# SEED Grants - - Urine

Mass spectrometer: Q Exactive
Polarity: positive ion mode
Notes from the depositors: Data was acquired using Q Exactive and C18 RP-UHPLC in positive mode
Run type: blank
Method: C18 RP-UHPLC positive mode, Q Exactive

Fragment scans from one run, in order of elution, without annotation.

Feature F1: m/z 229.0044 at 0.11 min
Peak m/z:
70.0656, 83.0216, 105.0335, 128.9515, 141.9592, 142.9431, 151.0388, 157.9910, 158.9880, 163.9399, 165.1274, 168.9721, 181.9510, 182.9985, 184.9641, 185.9485, 186.9829, 201.0095
I:
3, 3, 7, 3, 8, 4, 17, 3, 100, 7, 3, 10, 4, 5, 13, 4, 15, 65

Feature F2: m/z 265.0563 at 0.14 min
Peak m/z:
61.0401, 84.9598, 98.9865, 101.9862, 102.9701, 116.9972, 130.0499, 135.0074, 144.9919, 163.0025, 177.9668, 181.0133, 195.9781, 205.0240, 210.0053
I:
5, 15, 6, 4, 4, 5, 5, 6, 26, 100, 10, 13, 5, 12, 4

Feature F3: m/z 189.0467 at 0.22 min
Peak m/z:
101.0195, 118.0460, 119.0300, 120.0309, 126.9655, 129.0142, 136.0564, 137.0406, 147.0249, 148.0259, 161.0518, 165.0355, 179.0623
I:
2, 6, 30, 2, 9, 6, 3, 18, 100, 8, 19, 30, 10

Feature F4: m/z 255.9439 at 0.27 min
Peak m/z:
83.0217, 98.9865, 116.9970, 135.0076, 152.9738, 154.9415, 154.9708, 159.0189, 170.9844, 172.9524, 177.0295, 190.9628, 194.9955, 195.0399, 196.9919, 213.0060, 214.9742, 232.9843
I:
23, 33, 41, 37, 54, 9, 14, 54, 39, 34, 100, 13, 31, 13, 9, 15, 31, 9

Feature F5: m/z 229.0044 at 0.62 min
Peak m/z:
61.0401, 70.0653, 105.0334, 115.9820, 141.9593, 147.1167, 151.0388, 157.9922, 158.9879, 159.9878, 163.9401, 168.9724, 181.9509, 182.9993, 184.9644, 186.9826, 200.0147, 201.0096
I:
3, 3, 3, 8, 3, 3, 9, 3, 100, 3, 6, 8, 6, 7, 10, 17, 3, 68

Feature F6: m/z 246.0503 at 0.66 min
Peak m/z:
61.0400, 84.9597, 98.9865, 101.9860, 102.9700, 116.9967, 120.9801, 135.0077, 144.9920, 163.0025, 177.9682, 181.0129, 185.9489, 203.9150, 205.0246
I:
6, 18, 8, 6, 5, 10, 2, 9, 32, 100, 3, 16, 7, 6, 6

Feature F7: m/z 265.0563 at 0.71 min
Peak m/z:
61.0401, 84.9597, 98.9865, 101.9861, 102.9701, 116.9968, 119.9966, 130.0497, 135.0076, 144.9919, 163.0026, 177.9677, 181.0133, 205.0244, 210.0052
I:
5, 15, 5, 5, 5, 8, 3, 4, 4, 31, 100, 6, 11, 13, 4

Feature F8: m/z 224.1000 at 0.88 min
Peak m/z:
61.0401, 84.9597, 90.9476, 98.9863, 113.9638, 114.0660, 116.9973, 135.0075, 141.9584, 144.9919, 155.9747, 156.9824, 159.9690, 163.0028, 177.9532, 177.9673, 178.0975, 200.9725
I:
25, 35, 17, 10, 28, 28, 8, 10, 17, 25, 75, 17, 23, 100, 30, 22, 16, 35

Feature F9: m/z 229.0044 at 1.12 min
Peak m/z:
83.0216, 105.0336, 115.9821, 141.9591, 147.1167, 151.0389, 157.9918, 158.9880, 163.0018, 163.9404, 168.9724, 182.9991, 184.9648, 185.9497, 186.9828, 200.0136, 201.0097
I:
3, 2, 3, 7, 3, 10, 7, 100, 2, 3, 8, 7, 7, 2, 14, 2, 66

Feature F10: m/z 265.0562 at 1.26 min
Peak m/z:
61.0400, 84.9597, 98.9864, 101.9861, 102.9702, 116.9969, 130.0499, 135.0077, 144.9920, 163.0025, 177.9668, 181.0130, 205.0243
I:
5, 17, 6, 4, 5, 7, 4, 6, 33, 100, 6, 9, 12

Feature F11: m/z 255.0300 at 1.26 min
Peak m/z:
74.9310, 83.0217, 98.9865, 116.9970, 121.1008, 134.9629, 135.0077, 152.9738, 159.0191, 170.9844, 177.0295, 194.9956, 195.0402, 213.0062, 213.9232
I:
3, 12, 25, 26, 2, 12, 28, 67, 44, 45, 100, 40, 11, 20, 4

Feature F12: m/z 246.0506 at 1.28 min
Peak m/z:
61.0400, 84.9599, 85.0285, 98.9866, 101.9863, 102.9703, 116.9967, 135.0079, 144.9920, 163.0026, 177.9676, 181.0132, 185.9490, 203.9155, 205.0239
I:
5, 16, 3, 9, 5, 4, 7, 8, 31, 100, 4, 15, 4, 6, 7
